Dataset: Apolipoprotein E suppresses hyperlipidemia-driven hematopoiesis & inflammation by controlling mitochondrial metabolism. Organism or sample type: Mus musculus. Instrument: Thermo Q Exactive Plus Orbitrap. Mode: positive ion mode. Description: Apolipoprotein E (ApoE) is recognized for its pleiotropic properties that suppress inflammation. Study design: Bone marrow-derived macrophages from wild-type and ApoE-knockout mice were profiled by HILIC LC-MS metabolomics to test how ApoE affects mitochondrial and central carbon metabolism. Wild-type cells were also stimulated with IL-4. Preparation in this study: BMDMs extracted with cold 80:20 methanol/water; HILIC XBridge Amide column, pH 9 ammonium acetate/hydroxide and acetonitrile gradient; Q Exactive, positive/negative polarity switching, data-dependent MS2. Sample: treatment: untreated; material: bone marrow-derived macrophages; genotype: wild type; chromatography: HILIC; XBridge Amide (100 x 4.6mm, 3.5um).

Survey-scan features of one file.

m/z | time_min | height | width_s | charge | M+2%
318.228 | 3.78 | 8.7e5 | 10 | - | -
298.186 | 3.78 | 8.5e5 | 7 | - | -
826.594 | 3.78 | 8.4e5 | 8 | - | -
212.165 | 3.78 | 5.8e5 | 8 | - | -
166.086 | 3.78 | 5.5e5 | 5 | - | -
612.387 | 3.78 | 5.3e5 | 8 | - | -
800.577 | 3.78 | 5.2e5 | 7 | - | -
289.105 | 3.78 | 5.1e5 | 5 | - | -
590.374 | 3.78 | 4.9e5 | 8 | - | -
339.157 | 3.78 | 3.6e5 | 7 | - | -
273.131 | 3.78 | 3.3e5 | 7 | - | -
251.201 | 3.78 | 1.7e5 | 13 | - | -
285.206 | 3.80 | 1.4e6 | 7 | - | -
468.192 | 3.80 | 1.1e6 | 8 | - | -
478.322 | 3.80 | 1.1e6 | 5 | - | -
261.110 | 3.80 | 9.1e5 | 5 | - | -
267.196 | 3.80 | 7.6e5 | 7 | - | -
315.253 | 3.80 | 6.6e5 | 7 | - | -
451.164 | 3.80 | 5.7e5 | 7 | - | -
304.212 | 3.80 | 5.1e5 | 8 | - | -
257.175 | 3.80 | 5.1e5 | 7 | - | -
678.426 | 3.80 | 5.1e5 | 8 | - | -
346.222 | 3.80 | 4.9e5 | 10 | - | -
344.243 | 3.80 | 2.9e5 | 13 | - | -
86.096 | 3.80 | 2.3e5 | 28 | - | -
239.164 | 3.80 | 2.0e5 | 12 | - | -
353.136 | 3.80 | 1.5e5 | 12 | - | -
318.191 | 3.80 | 1.3e5 | 12 | - | -
374.342 | 3.83 | 1.5e6 | 7 | - | -
313.141 | 3.83 | 6.5e5 | 12 | - | -
114.091 | 3.83 | 6.2e5 | 12 | - | -
656.414 | 3.83 | 5.5e5 | 15 | - | -
332.207 | 3.83 | 3.7e5 | 8 | - | -
700.439 | 3.83 | 3.5e5 | 13 | - | -
300.290 | 3.83 | 2.9e5 | 8 | - | -
685.653 | 3.86 | 7.2e5 | 7 | - | -
651.412 | 3.86 | 6.9e5 | 8 | - | -
695.437 | 3.86 | 6.2e5 | 7 | - | -
667.421 | 3.86 | 5.7e5 | 12 | - | -
662.918 | 3.86 | 5.7e5 | 10 | - | -
654.213 | 3.86 | 5.7e5 | 12 | - | -
700.328 | 3.86 | 5.3e5 | 7 | - | -
645.308 | 3.86 | 5.2e5 | 12 | - | -
663.018 | 3.86 | 5.1e5 | 8 | - | -
676.124 | 3.86 | 5.1e5 | 7 | - | -
646.408 | 3.86 | 5.0e5 | 8 | - | -
656.302 | 3.86 | 4.9e5 | 12 | - | -
690.656 | 3.86 | 4.9e5 | 10 | - | -
646.631 | 3.86 | 4.9e5 | 8 | - | -
658.415 | 3.86 | 4.9e5 | 10 | 2 | -
700.216 | 3.86 | 4.8e5 | 8 | - | -
675.757 | 3.86 | 4.8e5 | 8 | 3 | -
685.430 | 3.86 | 4.7e5 | 8 | 3 | -
658.616 | 3.86 | 4.6e5 | 12 | - | -
662.818 | 3.86 | 4.5e5 | 10 | - | -
661.083 | 3.86 | 4.4e5 | 12 | 3 | -
680.654 | 3.86 | 4.3e5 | 8 | 3 | -
675.870 | 3.86 | 4.0e5 | 12 | - | -
646.520 | 3.86 | 3.9e5 | 12 | - | -
641.516 | 3.86 | 3.9e5 | 10 | - | -
640.904 | 3.86 | 3.7e5 | 12 | - | -
632.201 | 3.86 | 3.5e5 | 5 | - | -
671.623 | 3.86 | 3.4e5 | 10 | - | -
641.005 | 3.86 | 3.3e5 | 12 | - | -
636.735 | 3.86 | 3.3e5 | 10 | - | -
684.931 | 3.86 | 3.3e5 | 10 | - | -
705.107 | 3.86 | 3.3e5 | 10 | - | -
632.099 | 3.86 | 3.2e5 | 7 | - | -
636.602 | 3.86 | 3.1e5 | 15 | - | -
710.222 | 3.86 | 3.1e5 | 8 | - | -
710.337 | 3.86 | 3.0e5 | 5 | - | -
705.331 | 3.86 | 3.0e5 | 8 | - | -
376.358 | 3.86 | 2.9e5 | 7 | - | -
680.728 | 3.86 | 2.8e5 | 10 | - | -
695.213 | 3.86 | 2.8e5 | 7 | 3 | -
720.006 | 3.86 | 2.7e5 | 5 | - | -
693.935 | 3.86 | 2.7e5 | 7 | - | -
632.300 | 3.86 | 2.6e5 | 7 | - | -
702.942 | 3.86 | 2.6e5 | 7 | - | -
665.864 | 3.86 | 2.6e5 | 14 | 3 | -
654.413 | 3.86 | 2.6e5 | 10 | - | -
686.555 | 3.86 | 2.6e5 | 5 | - | -
685.031 | 3.86 | 2.6e5 | 10 | - | -
661.529 | 3.86 | 2.6e5 | 10 | - | -
700.553 | 3.86 | 2.5e5 | 10 | - | -
689.533 | 3.86 | 2.5e5 | 10 | - | -
645.107 | 3.86 | 2.5e5 | 7 | - | -
667.621 | 3.86 | 2.4e5 | 12 | - | -
715.003 | 3.86 | 2.3e5 | 8 | - | -
719.893 | 3.86 | 2.3e5 | 7 | - | -
710.113 | 3.86 | 2.2e5 | 8 | - | -
632.400 | 3.86 | 1.9e5 | 14 | - | -
666.420 | 3.86 | 1.9e5 | 12 | - | -
719.782 | 3.86 | 1.8e5 | 10 | - | -
669.922 | 3.86 | 1.7e5 | 10 | - | -
620.393 | 3.86 | 1.6e5 | 8 | - | -
354.227 | 3.86 | 1.6e5 | 8 | - | -
623.294 | 3.86 | 1.5e5 | 8 | - | -
692.060 | 3.86 | 1.5e5 | 12 | - | -
702.640 | 3.86 | 1.5e5 | 10 | - | -
502.293 | 3.89 | 1.5e6 | 7 | 1 | -
522.356 | 3.89 | 1.3e6 | 7 | 1 | -
400.342 | 3.89 | 1.2e6 | 7 | 1 | -
367.132 | 3.89 | 9.9e5 | 7 | - | -
544.340 | 3.89 | 8.7e5 | 7 | 1 | -
348.326 | 3.89 | 7.8e5 | 7 | - | -
426.358 | 3.89 | 5.8e5 | 7 | 1 | -
690.543 | 3.89 | 5.3e5 | 15 | - | -
661.194 | 3.89 | 5.0e5 | 10 | - | -
274.202 | 3.89 | 5.0e5 | 13 | - | -
675.981 | 3.89 | 4.8e5 | 10 | - | -
690.433 | 3.89 | 4.6e5 | 10 | - | -
670.978 | 3.89 | 4.5e5 | 10 | - | -
670.867 | 3.89 | 4.4e5 | 12 | - | -
649.711 | 3.89 | 4.4e5 | 10 | - | -
665.975 | 3.89 | 4.4e5 | 10 | 3 | -
372.311 | 3.89 | 4.4e5 | 7 | - | -
287.222 | 3.89 | 4.3e5 | 8 | - | -
654.013 | 3.89 | 4.1e5 | 12 | - | -
680.427 | 3.89 | 4.0e5 | 12 | 3 | -
656.192 | 3.89 | 4.0e5 | 10 | - | -
288.217 | 3.89 | 4.0e5 | 12 | - | -
508.376 | 3.89 | 4.0e5 | 7 | - | -
654.113 | 3.89 | 3.9e5 | 12 | - | -
685.542 | 3.89 | 3.7e5 | 10 | - | -
269.211 | 3.89 | 3.5e5 | 7 | - | -
667.521 | 3.89 | 3.4e5 | 8 | - | -
480.345 | 3.89 | 3.4e5 | 7 | - | -
695.324 | 3.89 | 3.3e5 | 8 | - | -
230.248 | 3.89 | 3.3e5 | 7 | - | -
705.220 | 3.89 | 3.3e5 | 8 | - | -
663.118 | 3.89 | 3.2e5 | 12 | - | -
428.374 | 3.89 | 2.9e5 | 7 | - | -
680.928 | 3.89 | 2.8e5 | 10 | - | -
660.972 | 3.89 | 2.8e5 | 10 | 3 | -
676.024 | 3.89 | 2.8e5 | 8 | - | -
670.756 | 3.89 | 2.6e5 | 12 | 3 | -
304.248 | 3.89 | 2.6e5 | 7 | - | -
680.827 | 3.89 | 2.6e5 | 8 | - | -
434.339 | 3.89 | 2.5e5 | 7 | - | -
398.327 | 3.89 | 2.4e5 | 7 | - | -
528.309 | 3.89 | 2.4e5 | 7 | - | -
530.289 | 3.89 | 2.4e5 | 7 | - | -
494.325 | 3.89 | 2.4e5 | 7 | - | -
626.951 | 3.89 | 2.4e5 | 10 | - | -
645.507 | 3.89 | 2.4e5 | 12 | - | -
675.646 | 3.89 | 2.4e5 | 10 | - | -
685.132 | 3.89 | 2.4e5 | 8 | - | -
510.356 | 3.89 | 2.3e5 | 7 | - | -
658.816 | 3.89 | 2.3e5 | 14 | - | -
671.313 | 3.89 | 2.3e5 | 12 | - | -
703.190 | 3.89 | 2.1e5 | 7 | - | -
510.392 | 3.89 | 2.0e5 | 7 | - | -
676.199 | 3.89 | 1.9e5 | 8 | - | -
290.196 | 3.89 | 1.9e5 | 10 | - | -
705.444 | 3.89 | 1.9e5 | 10 | - | -
690.322 | 3.89 | 1.9e5 | 10 | - | -
631.955 | 3.89 | 1.9e5 | 10 | - | -
693.735 | 3.89 | 1.8e5 | 12 | - | -
698.038 | 3.89 | 1.7e5 | 7 | - | -
693.836 | 3.89 | 1.7e5 | 8 | - | -
331.205 | 3.89 | 1.7e5 | 7 | - | -
570.356 | 3.89 | 1.6e5 | 7 | - | -
656.637 | 3.89 | 1.5e5 | 7 | - | -
564.359 | 3.89 | 1.5e5 | 7 | - | -
316.212 | 3.89 | 1.4e5 | 13 | - | -
700.662 | 3.89 | 1.3e5 | 12 | - | -
556.397 | 3.89 | 1.3e5 | 7 | - | -
709.889 | 3.89 | 1.2e5 | 10 | - | -
335.106 | 3.91 | 1.6e6 | 7 | 1 | -
309.127 | 3.91 | 9.3e5 | 10 | - | -
352.133 | 3.91 | 7.2e5 | 7 | - | -
482.361 | 3.91 | 7.1e5 | 7 | 1 | -
160.043 | 3.91 | 6.6e5 | 7 | - | -
666.087 | 3.91 | 4.8e5 | 10 | - | -
482.325 | 3.91 | 4.8e5 | 7 | - | -
645.408 | 3.91 | 4.6e5 | 10 | - | -
651.300 | 3.91 | 4.4e5 | 10 | 3 | -
671.723 | 3.91 | 4.3e5 | 12 | - | -
438.298 | 3.91 | 4.2e5 | 7 | - | -
658.516 | 3.91 | 4.1e5 | 12 | - | -
649.911 | 3.91 | 3.6e5 | 12 | - | -
667.321 | 3.91 | 3.4e5 | 14 | - | -
272.186 | 3.91 | 3.3e5 | 7 | - | -
466.329 | 3.91 | 3.0e5 | 7 | - | -
640.805 | 3.91 | 2.9e5 | 12 | - | -
541.263 | 3.91 | 2.7e5 | 10 | - | -
526.314 | 3.91 | 2.5e5 | 7 | - | -
176.071 | 3.91 | 2.5e5 | 7 | - | -
676.326 | 3.91 | 2.4e5 | 12 | - | -
302.306 | 3.91 | 2.4e5 | 15 | - | -
373.062 | 3.91 | 2.3e5 | 7 | - | -
526.293 | 3.91 | 2.3e5 | 7 | - | -
636.625 | 3.91 | 2.2e5 | 8 | 3 | -
480.309 | 3.91 | 2.0e5 | 7 | - | -
530.324 | 3.91 | 2.0e5 | 7 | - | -
649.509 | 3.91 | 1.9e5 | 10 | - | -
697.312 | 3.91 | 1.8e5 | 5 | - | -
664.419 | 3.91 | 1.7e5 | 17 | - | -
686.431 | 3.91 | 1.6e5 | 8 | - | -
454.293 | 3.91 | 1.4e5 | 7 | - | -
702.540 | 3.91 | 1.4e5 | 8 | - | -
357.088 | 3.91 | 1.3e5 | 8 | - | -
698.437 | 3.91 | 1.0e5 | 15 | - | -
627.175 | 3.91 | 8.7e4 | 8 | - | -
497.236 | 3.94 | 4.1e5 | 10 | - | -
453.210 | 3.94 | 3.7e5 | 10 | - | -
671.823 | 3.94 | 2.8e5 | 12 | - | -
710.000 | 3.94 | 2.1e5 | 10 | - | -
671.522 | 3.94 | 1.8e5 | 12 | - | -
260.222 | 3.94 | 1.5e5 | 39 | - | -
585.288 | 3.94 | 1.4e5 | 7 | - | -
623.394 | 3.94 | 1.4e5 | 10 | - | -
667.721 | 3.94 | 1.2e5 | 10 | - | -
409.183 | 3.97 | 2.8e5 | 8 | - | -
437.236 | 3.97 | 2.0e5 | 7 | - | -
393.210 | 3.97 | 1.9e5 | 7 | - | -
481.262 | 3.97 | 1.6e5 | 7 | - | -
146.019 | 4.03 | 9.4e4 | 15 | - | -
222.005 | 4.03 | 7.9e4 | 12 | - | -
241.049 | 4.06 | 1.9e5 | 22 | - | -
120.966 | 4.06 | 1.7e5 | 14 | - | -
136.940 | 4.06 | 1.6e5 | 14 | - | -
222.055 | 4.08 | 6.5e5 | 25 | - | -
183.061 | 4.08 | 2.0e5 | 35 | - | -
199.039 | 4.08 | 1.2e5 | 22 | - | -
224.088 | 4.08 | 1.1e5 | 17 | - | -
225.072 | 4.08 | 1.1e5 | 22 | - | -
484.186 | 4.08 | 7.0e4 | 7 | - | -
200.023 | 4.11 | 1.3e5 | 27 | - | -
208.075 | 4.11 | 6.7e4 | 12 | - | -
195.111 | 4.14 | 1.4e5 | 27 | - | -
307.188 | 4.14 | 7.3e4 | 12 | - | -
60.045 | 4.17 | 6.2e5 | 117 | - | -
297.202 | 4.17 | 1.2e5 | 13 | - | -
198.052 | 4.17 | 1.0e5 | 54 | - | -
304.061 | 4.17 | 6.9e4 | 18 | - | -
261.131 | 4.20 | 1.6e6 | 24 | 1 | -
146.165 | 4.20 | 1.2e6 | 32 | 1 | -
277.104 | 4.20 | 8.4e5 | 24 | - | -
305.157 | 4.20 | 8.0e5 | 25 | 1 | -
253.175 | 4.20 | 4.9e5 | 13 | - | -
267.099 | 4.20 | 4.8e5 | 49 | - | -
251.125 | 4.20 | 4.0e5 | 94 | - | -
321.130 | 4.20 | 4.0e5 | 27 | 1 | -
231.120 | 4.20 | 3.4e5 | 22 | - | -
182.081 | 4.20 | 3.1e5 | 24 | - | -
315.191 | 4.20 | 2.4e5 | 59 | - | -
349.183 | 4.20 | 2.3e5 | 15 | - | -
365.156 | 4.20 | 2.0e5 | 22 | - | -
138.091 | 4.20 | 2.0e5 | 20 | - | -
150.055 | 4.20 | 2.0e5 | 15 | - | -
343.258 | 4.20 | 1.7e5 | 13 | - | -
273.168 | 4.20 | 1.5e5 | 51 | - | -
399.250 | 4.20 | 1.4e5 | 75 | - | -
395.253 | 4.20 | 1.3e5 | 20 | - | -
140.002 | 4.20 | 1.3e5 | 29 | - | -
182.032 | 4.20 | 9.6e4 | 29 | - | -
268.212 | 4.20 | 9.6e4 | 47 | - | -
247.094 | 4.20 | 8.9e4 | 13 | - | -
252.188 | 4.20 | 8.6e4 | 44 | - | -
311.125 | 4.20 | 8.3e4 | 47 | - | -
284.954 | 4.20 | 7.6e4 | 10 | - | -
432.280 | 4.23 | 1.3e6 | 37 | 1 | -
131.118 | 4.23 | 6.4e5 | 112 | - | -
287.196 | 4.23 | 5.2e5 | 47 | 1 | -
240.179 | 4.23 | 4.5e5 | 92 | - | -
226.165 | 4.23 | 3.4e5 | 24 | - | -
209.138 | 4.23 | 3.3e5 | 27 | - | -
564.358 | 4.23 | 2.2e5 | 47 | - | -
253.191 | 4.23 | 2.0e5 | 34 | - | -
288.228 | 4.23 | 1.5e5 | 47 | - | -
267.156 | 4.23 | 1.3e5 | 56 | - | -
340.259 | 4.23 | 1.2e5 | 37 | - | -
288.253 | 4.23 | 1.1e5 | 40 | - | -
329.243 | 4.23 | 1.1e5 | 18 | - | -
608.384 | 4.23 | 1.1e5 | 49 | - | -
129.138 | 4.23 | 1.0e5 | 27 | - | -
284.206 | 4.23 | 9.7e4 | 23 | - | -
195.135 | 4.23 | 9.3e4 | 30 | - | -
239.164 | 4.23 | 7.6e4 | 7 | - | -
309.110 | 4.23 | 6.4e4 | 10 | - | -
76.039 | 4.23 | 6.3e4 | 10 | - | -
225.029 | 4.25 | 9.6e5 | 42 | - | -
227.175 | 4.25 | 9.0e5 | 34 | 1 | -
476.306 | 4.25 | 7.5e5 | 39 | 1 | -
184.003 | 4.25 | 5.3e5 | 37 | - | -
283.094 | 4.25 | 2.5e5 | 78 | - | -
281.115 | 4.25 | 2.0e5 | 70 | - | -
129.102 | 4.25 | 1.3e5 | 83 | - | -
303.191 | 4.25 | 1.3e5 | 46 | - | -
262.201 | 4.25 | 1.3e5 | 47 | - | -
332.242 | 4.25 | 1.2e5 | 20 | - | -
212.159 | 4.25 | 7.9e4 | 17 | - | -
210.170 | 4.25 | 7.0e4 | 37 | - | -
221.170 | 4.25 | 6.9e4 | 10 | - | -
139.050 | 4.25 | 6.9e4 | 41 | - | -
119.090 | 4.25 | 6.7e4 | 107 | - | -
283.175 | 4.28 | 1.2e6 | 32 | 1 | -
258.198 | 4.28 | 5.9e5 | 37 | 1 | -
520.332 | 4.28 | 4.5e5 | 40 | 1 | -
285.228 | 4.28 | 4.3e5 | 25 | - | -
209.052 | 4.28 | 3.4e5 | 49 | - | -
299.100 | 4.28 | 2.3e5 | 42 | - | -
327.201 | 4.28 | 2.2e5 | 32 | - | -
315.227 | 4.28 | 2.2e5 | 49 | - | -
196.154 | 4.28 | 1.8e5 | 34 | - | -
340.232 | 4.28 | 1.6e5 | 35 | - | -
151.089 | 4.28 | 1.4e5 | 27 | - | -
313.212 | 4.28 | 1.4e5 | 44 | - | -
324.158 | 4.28 | 1.2e5 | 41 | - | -
248.164 | 4.28 | 1.1e5 | 41 | - | -
243.002 | 4.28 | 9.5e4 | 44 | - | -
296.134 | 4.28 | 9.2e4 | 46 | - | -
125.939 | 4.28 | 9.2e4 | 47 | - | -
326.253 | 4.28 | 8.8e4 | 29 | - | -
360.222 | 4.28 | 8.3e4 | 46 | - | -
300.183 | 4.28 | 7.7e4 | 15 | - | -
154.086 | 4.28 | 7.5e4 | 53 | - | -
123.059 | 4.28 | 7.0e4 | 15 | - | -
231.206 | 4.28 | 7.0e4 | 24 | - | -
104.071 | 4.31 | 3.2e5 | 102 | - | -
195.114 | 4.31 | 3.0e5 | 32 | - | -
180.109 | 4.31 | 1.6e5 | 46 | - | -
182.139 | 4.31 | 1.5e5 | 32 | - | -
123.084 | 4.31 | 1.5e5 | 44 | - | -
269.078 | 4.31 | 1.0e5 | 44 | - | -
174.149 | 4.31 | 8.8e4 | 46 | - | -
453.343 | 4.31 | 8.5e4 | 42 | - | -
158.118 | 4.31 | 6.4e4 | 78 | - | -
298.186 | 4.34 | 2.9e5 | 44 | - | -
293.115 | 4.34 | 1.4e5 | 51 | - | -
295.151 | 4.34 | 6.6e4 | 13 | - | -
250.165 | 4.34 | 6.1e4 | 12 | - | -
302.243 | 4.36 | 5.3e5 | 54 | 1 | -
177.112 | 4.36 | 3.9e5 | 35 | - | -
316.196 | 4.36 | 2.4e5 | 42 | - | -
116.107 | 4.36 | 1.7e5 | 52 | - | -
190.957 | 4.36 | 1.7e5 | 32 | - | -
168.025 | 4.36 | 1.6e5 | 47 | - | -
97.076 | 4.36 | 1.6e5 | 105 | - | -
212.164 | 4.36 | 1.4e5 | 42 | - | -
208.118 | 4.36 | 1.3e5 | 41 | - | -
100.112 | 4.36 | 1.2e5 | 100 | - | -
300.216 | 4.36 | 1.1e5 | 34 | - | -
126.055 | 4.36 | 1.0e5 | 51 | - | -
223.153 | 4.36 | 9.6e4 | 40 | - | -
123.050 | 4.36 | 9.4e4 | 23 | - | -
386.238 | 4.36 | 9.2e4 | 37 | - | -
226.890 | 4.36 | 8.9e4 | 49 | - | -
241.153 | 4.36 | 8.4e4 | 20 | - | -
164.082 | 4.36 | 8.1e4 | 8 | - | -
294.227 | 4.36 | 6.8e4 | 15 | - | -
371.227 | 4.36 | 6.8e4 | 15 | - | -
133.086 | 4.39 | 1.3e6 | 34 | 1 | -
200.145 | 4.39 | 7.8e5 | 37 | 1 | -
278.105 | 4.39 | 2.0e5 | 42 | - | -
128.071 | 4.39 | 1.7e5 | 105 | - | -
245.194 | 4.39 | 1.7e5 | 41 | - | -
195.130 | 4.39 | 1.6e5 | 40 | - | -
146.081 | 4.39 | 1.5e5 | 61 | - | -
145.985 | 4.39 | 1.4e5 | 35 | - | -
214.153 | 4.39 | 1.3e5 | 27 | - | -
259.190 | 4.39 | 1.3e5 | 47 | - | -
199.108 | 4.39 | 1.3e5 | 112 | - | -
187.126 | 4.39 | 1.3e5 | 112 | - | -
70.065 | 4.39 | 1.1e5 | 114 | - | -
300.092 | 4.39 | 1.1e5 | 40 | - | -
201.134 | 4.39 | 9.9e4 | 35 | - | -
224.095 | 4.39 | 9.2e4 | 41 | - | -
249.134 | 4.39 | 9.1e4 | 41 | - | -
286.201 | 4.39 | 8.0e4 | 41 | - | -
236.164 | 4.39 | 7.5e4 | 80 | - | -
237.148 | 4.39 | 7.4e4 | 35 | - | -
294.173 | 4.39 | 7.1e4 | 37 | - | -
317.243 | 4.39 | 7.1e4 | 49 | - | -
89.060 | 4.42 | 1.0e6 | 32 | - | -
247.166 | 4.42 | 8.0e5 | 95 | 1 | -
241.179 | 4.42 | 2.0e5 | 46 | - | -
125.071 | 4.42 | 2.0e5 | 44 | - | -
72.081 | 4.42 | 1.9e5 | 114 | - | -
151.103 | 4.42 | 1.9e5 | 32 | - | -
151.090 | 4.42 | 1.7e5 | 34 | - | -
185.117 | 4.42 | 1.6e5 | 41 | - | -
168.117 | 4.42 | 1.3e5 | 29 | - | -
144.102 | 4.42 | 8.3e4 | 39 | - | -
123.052 | 4.42 | 8.2e4 | 10 | - | -
66.034 | 4.42 | 8.1e4 | 111 | - | -
126.066 | 4.42 | 7.6e4 | 13 | - | -
217.171 | 4.42 | 7.0e4 | 27 | - | -
119.085 | 4.42 | 6.7e4 | 27 | - | -
204.123 | 4.42 | 6.7e4 | 15 | - | -
124.087 | 4.45 | 9.4e5 | 46 | - | -
206.138 | 4.45 | 4.7e5 | 34 | - | -
143.081 | 4.45 | 4.0e5 | 34 | - | -
445.233 | 4.45 | 3.4e5 | 51 | 1 | -
174.112 | 4.45 | 3.1e5 | 32 | - | -
326.217 | 4.45 | 3.1e5 | 37 | - | -
158.154 | 4.45 | 2.0e5 | 70 | - | -
238.165 | 4.45 | 2.0e5 | 46 | - | -
